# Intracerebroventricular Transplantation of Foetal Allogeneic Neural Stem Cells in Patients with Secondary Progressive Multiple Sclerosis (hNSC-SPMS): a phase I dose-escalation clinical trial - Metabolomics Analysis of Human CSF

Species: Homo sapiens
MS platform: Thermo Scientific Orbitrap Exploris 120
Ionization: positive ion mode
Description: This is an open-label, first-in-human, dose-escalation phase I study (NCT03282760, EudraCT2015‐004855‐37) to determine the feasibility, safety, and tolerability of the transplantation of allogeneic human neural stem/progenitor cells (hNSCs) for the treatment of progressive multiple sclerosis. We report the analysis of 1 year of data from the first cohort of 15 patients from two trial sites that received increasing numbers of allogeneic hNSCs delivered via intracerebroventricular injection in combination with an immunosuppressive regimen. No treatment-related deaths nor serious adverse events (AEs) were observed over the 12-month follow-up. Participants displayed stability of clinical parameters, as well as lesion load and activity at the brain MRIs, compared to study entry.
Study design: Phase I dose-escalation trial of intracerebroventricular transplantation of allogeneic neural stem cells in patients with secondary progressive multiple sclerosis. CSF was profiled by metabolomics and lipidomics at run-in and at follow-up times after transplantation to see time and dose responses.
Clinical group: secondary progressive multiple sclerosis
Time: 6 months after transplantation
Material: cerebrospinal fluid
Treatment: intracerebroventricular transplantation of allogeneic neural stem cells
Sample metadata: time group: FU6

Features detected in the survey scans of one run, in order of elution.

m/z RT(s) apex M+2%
649.451 160 1.6e5 -
835.124 160 1.5e5 55
644.495 160 1.2e5 -
171.149 160 8.9e4 -
431.325 160 6.4e4 -
567.893 160 6.1e4 -
725.099 160 5.6e4 -
581.085 160 5.0e4 -
789.118 160 4.1e4 -
912.198 160 2.0e5 73
781.188 160 1.3e5 -
762.181 160 1.2e5 -
768.137 160 7.3e4 42
430.389 160 6.9e4 -
877.160 160 4.7e4 -
380.337 160 2.1e5 -
174.128 160 1.4e5 -
352.898 160 1.2e5 -
600.469 160 1.2e5 -
574.317 160 8.2e4 -
363.311 160 7.0e4 -
110.522 160 4.8e4 -
112.112 160 4.3e4 -
703.868 160 4.2e4 -
548.301 161 5.8e5 9
113.071 161 5.5e5 -
713.107 161 5.2e5 39
531.275 161 4.7e5 -
124.087 161 4.6e5 -
424.363 161 3.5e5 -
83.060 161 3.2e5 -
708.152 161 2.1e5 -
576.332 161 2.0e5 -
239.664 161 4.8e4 -
795.576 161 4.5e4 -
633.115 161 4.3e4 -
545.080 161 5.8e5 23
427.303 161 4.3e5 -
569.231 161 1.5e5 -
655.104 161 1.5e5 -
540.124 161 9.1e4 -
813.685 161 5.9e4 -
809.085 161 5.8e4 -
109.522 161 4.8e4 -
132.102 161 4.2e4 -
760.823 161 4.0e4 -
763.084 161 7.1e5 44
341.266 161 5.9e5 -
561.398 161 3.8e5 -
621.078 161 1.7e5 38
785.066 161 1.4e5 -
761.589 161 1.4e5 -
690.141 161 1.4e5 -
717.079 161 1.2e5 -
691.314 161 1.2e5 -
788.615 161 1.1e5 -
213.142 161 8.0e4 -
696.097 161 5.8e4 -
692.139 161 5.6e4 -
135.003 161 4.9e5 -
427.246 161 3.7e5 -
322.078 161 2.8e5 -
171.943 161 2.5e5 -
561.111 161 2.1e5 -
773.074 161 2.0e5 55
316.092 161 2.0e5 -
317.090 161 1.7e5 -
300.061 161 1.6e5 -
314.113 161 1.3e5 -
173.941 161 1.1e5 -
338.127 161 1.1e5 -
587.465 161 8.7e4 -
264.090 161 8.2e4 -
100.076 161 7.1e4 -
338.109 161 5.9e4 -
282.051 161 5.9e4 -
120.987 161 5.1e4 -
91.980 161 4.9e4 -
132.987 161 4.5e4 -
283.048 161 4.5e4 -
313.114 162 6.2e5 -
281.051 162 3.2e5 -
337.129 162 1.3e5 -
397.293 162 1.2e5 -
335.096 162 7.0e4 -
115.073 162 5.7e4 -
768.118 162 4.8e4 -
323.077 162 4.6e4 -
493.202 162 4.1e4 -
111.020 162 1.9e5 -
499.128 162 1.2e5 -
796.581 162 4.4e4 -
523.098 162 7.5e4 -
473.345 163 6.9e5 -
570.171 163 4.4e5 25
468.390 163 1.8e5 -
521.118 163 1.3e5 -
404.236 163 1.3e5 -
744.852 163 6.3e4 -
906.827 163 6.3e4 -
505.087 163 1.9e5 25
598.203 163 4.4e4 -
403.128 163 2.9e5 -
372.100 163 2.6e5 -
817.193 163 2.2e5 -
373.098 163 2.0e5 -
424.363 163 1.7e5 -
420.154 163 1.1e5 -
763.084 163 5.9e5 41
655.104 163 2.1e5 44
690.141 163 1.5e5 36
329.160 163 1.1e5 -
695.097 163 1.1e5 46
785.066 163 7.5e4 -
363.311 163 6.4e4 -
361.222 163 4.4e4 -
673.115 163 4.3e4 -
124.087 164 4.0e5 -
83.060 164 2.0e5 -
380.337 164 1.5e5 -
170.096 164 1.0e5 -
840.158 164 1.2e5 -
841.158 164 1.1e5 -
247.167 164 4.1e5 -
845.114 164 3.1e5 -
397.292 164 8.5e4 -
304.300 164 6.7e4 -
229.141 164 5.4e4 -
776.233 164 4.8e4 -
777.233 164 4.1e4 -
854.229 164 6.4e5 -
818.194 164 1.6e5 45
336.311 164 1.6e5 -
319.284 164 1.1e5 -
842.156 164 9.3e4 36
616.122 164 5.2e4 -
422.348 164 4.7e4 -
636.148 164 4.0e4 -
540.890 165 2.3e5 -
387.311 165 1.0e5 -
495.291 165 8.8e4 -
630.193 165 4.9e4 -
876.178 165 4.2e4 -
105.954 165 2.6e5 -
847.112 165 1.5e5 27
880.260 165 9.4e4 58
80.050 165 6.2e5 -
507.095 165 6.8e4 -
376.319 165 5.9e4 -
926.174 165 4.1e4 -
635.880 165 4.0e4 -
297.240 166 5.0e5 -
785.147 166 2.1e5 66
783.187 166 8.5e4 -
780.191 166 8.1e4 -
821.190 166 5.7e4 -
727.143 166 4.5e4 -
83.060 166 7.8e5 -
113.071 166 6.3e5 -
124.087 166 5.5e5 -
123.964 166 5.4e5 -
871.181 166 3.7e5 62
87.092 166 3.2e5 -
101.071 166 1.4e5 -
158.096 166 1.1e5 -
101.108 166 7.0e4 -
707.492 166 5.4e4 -
794.207 166 4.1e4 -
663.466 166 1.3e5 -
799.162 166 7.2e4 54
727.123 166 4.9e4 -
118.123 166 4.8e4 -
878.285 167 2.8e5 57
614.484 167 2.2e5 -
427.246 167 1.7e5 -
308.026 167 9.3e4 -
658.510 167 8.1e4 -
153.139 167 6.3e4 -
702.214 167 7.0e5 31
716.230 167 2.2e5 46
877.268 167 2.1e5 -
876.267 167 1.9e5 -
447.185 167 1.1e5 -
667.177 167 8.8e4 -
291.193 167 5.1e4 -
672.166 167 4.2e4 -
629.099 167 2.3e5 24
570.458 167 2.2e5 -
565.082 167 2.1e5 -
722.186 167 1.8e5 -
75.100 167 6.7e4 -
467.174 167 5.0e4 -
785.654 167 4.1e4 -
124.087 167 7.0e5 -
877.189 167 6.7e5 -
113.071 167 5.7e5 -
83.060 167 5.7e5 -
540.124 167 3.5e5 27
469.314 167 3.5e5 -
593.158 167 1.7e5 33
583.093 167 9.9e4 -
383.204 167 9.8e4 -
95.061 167 9.2e4 -
561.111 167 5.9e4 -
312.326 167 4.3e4 -
762.592 167 4.1e4 -
575.413 168 6.3e5 8
619.440 168 3.5e5 9
523.097 168 2.6e5 24
613.067 168 1.8e5 21
923.194 168 1.4e5 57
697.076 168 1.3e5 -
811.669 168 6.8e4 -
422.882 168 4.8e4 -
699.073 168 4.6e4 -
851.558 168 4.4e4 -
782.568 168 3.2e5 -
374.303 168 1.0e5 -
835.602 168 8.4e4 -
256.962 168 6.2e4 -
242.925 168 6.2e4 -
818.604 168 5.1e4 -
300.055 168 4.8e4 -
175.034 168 4.2e4 -
132.003 168 4.1e4 -
768.588 168 4.1e4 -
114.074 168 7.9e5 4
486.147 168 7.9e5 21
135.003 168 5.7e5 -
878.190 168 5.7e5 39
429.089 168 5.6e5 21
401.075 168 5.2e5 16
415.037 168 4.8e5 19
391.091 168 4.5e5 20
216.923 168 4.3e5 -
473.115 168 3.2e5 27
270.978 168 3.1e5 -
467.124 168 3.1e5 -
447.100 168 2.3e5 18
73.047 168 1.9e5 -
171.943 168 1.8e5 -
218.920 168 1.6e5 -
553.100 168 1.5e5 -
359.028 168 1.3e5 -
173.941 168 1.2e5 -
382.045 168 1.2e5 -
431.068 168 1.2e5 -
80.948 168 1.2e5 -
535.171 168 9.3e4 -
877.574 168 8.3e4 -
414.107 168 7.0e4 -
406.952 168 6.7e4 -
132.987 168 5.8e4 -
944.558 168 5.7e4 -
493.203 168 5.4e4 -
326.967 168 5.0e4 -
354.895 168 4.5e4 -
243.942 168 4.4e4 -
120.987 168 4.4e4 -
107.967 168 4.1e4 -
810.596 168 1.1e5 -
503.162 168 6.8e4 -
136.048 168 5.8e4 -
147.064 168 5.6e4 -
711.128 169 1.4e5 38
813.621 169 8.7e4 -
321.315 169 5.9e4 -
725.144 169 5.8e4 -
784.575 169 5.4e4 -
833.651 169 5.2e4 -
140.068 169 3.0e5 -
763.084 169 1.7e5 52
788.616 169 5.9e4 -
482.405 169 3.4e5 -
526.432 169 2.2e5 -
505.087 169 1.3e5 26
676.865 169 7.0e4 -
713.107 170 1.1e5 37
709.148 170 8.2e4 -
401.314 170 6.8e4 -
835.668 170 5.7e4 -
692.835 170 4.6e4 -
360.324 170 4.5e4 -
917.153 170 4.4e4 75
785.147 170 3.8e5 52
722.186 170 2.4e5 -
353.266 170 1.5e5 -
781.189 170 9.9e4 -
840.182 170 7.9e4 43
358.244 170 6.7e4 -
789.144 170 4.7e4 -
223.988 170 4.4e4 -
702.864 170 3.4e5 -
239.237 170 1.8e5 -
234.132 170 1.2e5 -
437.193 170 9.5e4 -
841.062 170 8.5e4 -
809.084 170 6.3e4 -
254.645 170 6.2e4 -
188.001 170 4.3e4 -
609.215 170 4.1e4 -
814.688 170 4.0e4 -
425.288 170 5.4e5 -
716.230 170 2.9e5 50
905.081 170 1.9e5 75
768.118 170 1.0e5 -
420.332 170 4.7e4 -
113.071 171 7.7e5 -
124.087 171 6.6e5 -
721.185 171 3.7e5 -
438.379 171 3.6e5 -
635.130 171 2.0e5 29
723.183 171 1.8e5 -
878.286 171 1.7e5 -
350.327 171 1.5e5 -
703.214 171 1.4e5 -
87.092 171 1.4e5 -
727.123 171 1.3e5 43
876.268 171 1.0e5 -
769.118 171 8.8e4 -
101.071 171 8.2e4 -
783.188 171 5.6e4 -
780.191 171 5.6e4 -
108.068 171 4.6e4 -
394.353 171 3.5e5 -
311.256 171 1.2e5 -
651.125 171 1.1e5 -
877.268 171 1.1e5 -
377.326 171 9.5e4 -
603.103 171 6.3e4 -
881.282 171 5.3e4 -
147.977 171 5.7e4 -
585.205 172 3.3e5 -
617.091 172 4.7e5 -
375.102 172 3.0e5 -
282.051 172 2.3e5 -
227.955 172 3.5e5 -
147.066 172 2.2e5 -
834.598 172 1.9e5 -
264.090 172 1.5e5 -
79.029 172 1.3e5 -
584.203 173 8.1e5 -
298.082 173 5.4e5 -
322.078 173 4.6e5 -
168.055 173 3.9e5 -
299.079 173 3.8e5 -
147.064 173 2.8e5 -
169.052 173 2.7e5 -
568.191 173 2.6e5 -
150.044 173 2.5e5 -
139.908 173 2.4e5 -
250.056 173 1.5e5 -
541.143 173 6.7e5 -
73.046 173 5.5e5 -
308.026 173 4.7e5 -
529.086 173 2.8e5 -
523.097 173 2.4e5 -
225.043 173 2.0e5 -
207.030 173 1.8e5 -
301.059 173 1.8e5 -
315.093 173 5.1e5 -
543.102 173 3.8e5 -
709.149 173 7.5e5 -
707.170 173 5.7e5 44
540.125 173 4.3e5 -
711.147 173 2.8e5 -
540.889 173 2.4e5 -
845.113 174 7.3e5 61
80.050 174 6.4e5 -
853.251 174 3.7e5 -
472.902 174 2.6e5 -
488.110 174 1.6e5 -
140.068 174 3.4e5 -
728.124 174 1.3e5 -
69.045 174 6.9e4 -
223.988 174 6.6e4 -
634.876 174 2.8e5 -
234.132 174 1.5e5 -
906.826 174 8.6e4 -
378.757 174 5.6e4 -
82.048 174 5.4e4 -
421.254 175 2.9e5 -
683.544 175 2.9e5 12
770.438 175 5.9e4 -
489.241 175 4.6e4 -
358.244 175 1.9e5 -
239.237 175 1.6e5 -
348.311 175 4.1e4 -
124.087 176 2.3e5 -
651.125 176 1.0e5 27
355.070 176 5.2e5 16
785.147 176 5.2e5 48
727.123 176 3.2e5 42
917.153 176 2.4e5 76
447.100 176 1.4e5 -
781.189 176 1.1e5 -
780.191 176 9.6e4 -
308.026 176 6.1e4 -
859.184 176 5.0e4 -
722.168 176 4.4e4 -
